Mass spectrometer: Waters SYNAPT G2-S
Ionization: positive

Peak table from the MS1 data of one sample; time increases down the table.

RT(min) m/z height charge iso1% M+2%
5.34 286.921 4.2e2 - - -
5.34 193.916 2.4e2 - - -
5.42 245.894 1.3e3 - - -
5.42 144.992 9.9e2 - - -
5.42 197.916 4.5e2 - - -
5.42 288.922 3.1e2 - - -
5.48 208.944 1.0e3 - - -
5.48 184.885 8.2e2 - - -
5.48 245.076 8.2e2 - - -
5.48 331.209 7.0e2 - - -
5.48 181.933 5.9e2 - - -
5.48 373.146 5.0e2 - - -
5.56 345.186 1.9e3 - - -
5.56 218.927 5.1e2 - - -
5.56 492.617 3.0e2 - - -
5.62 130.050 1.4e3 - - -
5.62 415.158 3.8e2 - - -
5.67 187.126 4.2e2 - - -
5.75 237.184 1.8e3 - - -
5.75 425.142 1.4e3 - - -
5.81 295.204 1.9e3 - - -
5.81 129.069 1.8e3 - - -
5.81 165.069 7.8e2 - - -
5.89 125.986 1.5e3 - - -
5.89 309.131 1.3e3 - - -
5.89 205.087 9.2e2 - - -
5.89 225.110 9.0e2 - - -
5.89 141.959 8.1e2 - - -
5.95 196.976 1.5e3 - - -
5.95 152.986 1.3e3 - - -
5.95 201.127 1.1e3 - - -
6.04 107.086 1.8e3 - - -
6.04 427.157 1.8e3 - - -
6.04 377.194 1.6e3 - - -
6.04 467.187 1.5e3 - - -
6.04 337.164 6.7e2 - - -
6.04 177.091 6.4e2 - - -
6.10 161.096 1.8e3 - - -
6.10 426.508 1.2e3 - - -
6.10 187.112 6.4e2 - - -
6.16 321.167 1.2e3 - - -
6.16 236.168 1.1e3 - - -
6.16 301.182 1.0e3 - - -
6.16 219.137 9.9e2 - - -
6.16 121.065 9.1e2 - - -
6.24 177.127 1.8e3 - - -
6.24 205.158 1.8e3 - - -
6.24 399.201 1.6e3 - - -
6.24 189.090 1.5e3 - - -
6.24 155.086 1.2e3 - - -
6.24 319.163 1.2e3 - - -
6.24 233.079 1.1e3 - - -
6.24 169.101 7.7e2 - - -
6.30 395.239 1.4e3 - - -
6.30 171.117 1.4e3 - - -
6.30 173.133 1.3e3 - - -
6.30 261.147 1.2e3 - - -
6.30 491.151 9.5e2 - - -
6.30 197.132 6.0e2 - - -
6.38 439.156 1.5e3 - - -
6.38 441.171 1.1e3 - - -
6.38 130.050 1.1e3 - - -
6.38 249.148 8.9e2 - - -
6.38 126.971 7.7e2 - - -
6.38 189.127 7.2e2 - - -
6.38 159.080 7.1e2 - - -
6.44 381.189 1.9e3 - - -
6.44 229.157 1.5e3 - - -
6.44 363.178 1.4e3 - - -
6.44 177.163 1.3e3 - - -
6.44 135.081 1.2e3 - - -
6.44 323.145 1.2e3 - - -
6.44 393.224 1.1e3 - - -
6.44 189.055 1.1e3 - - -
6.44 464.281 1.0e3 - - -
6.44 163.112 7.8e2 - - -
6.52 277.216 1.8e3 - - -
6.52 488.296 1.4e3 - - -
6.52 293.172 1.4e3 - - -
6.52 239.163 1.1e3 - - -
6.52 382.258 1.1e3 - - -
6.52 337.161 1.0e3 - - -
6.52 749.176 9.9e2 - - -
6.52 748.773 8.9e2 - - -
6.52 425.178 7.8e2 - - -
6.52 624.313 7.8e2 - - -
6.52 277.177 7.7e2 - - -
6.52 307.189 7.3e2 - - -
6.58 427.194 1.3e3 - - -
6.58 297.221 8.9e2 - - -
6.58 249.184 8.8e2 - - -
6.58 353.194 7.9e2 - - -
6.58 201.127 5.1e2 - - -
6.64 263.163 1.5e3 - - -
6.64 109.101 1.4e3 - - -
6.64 748.975 1.3e3 - - -
6.64 221.154 1.2e3 - - -
6.64 311.144 1.1e3 - - -
6.64 407.203 1.1e3 - - -
6.64 748.778 1.0e3 - - -
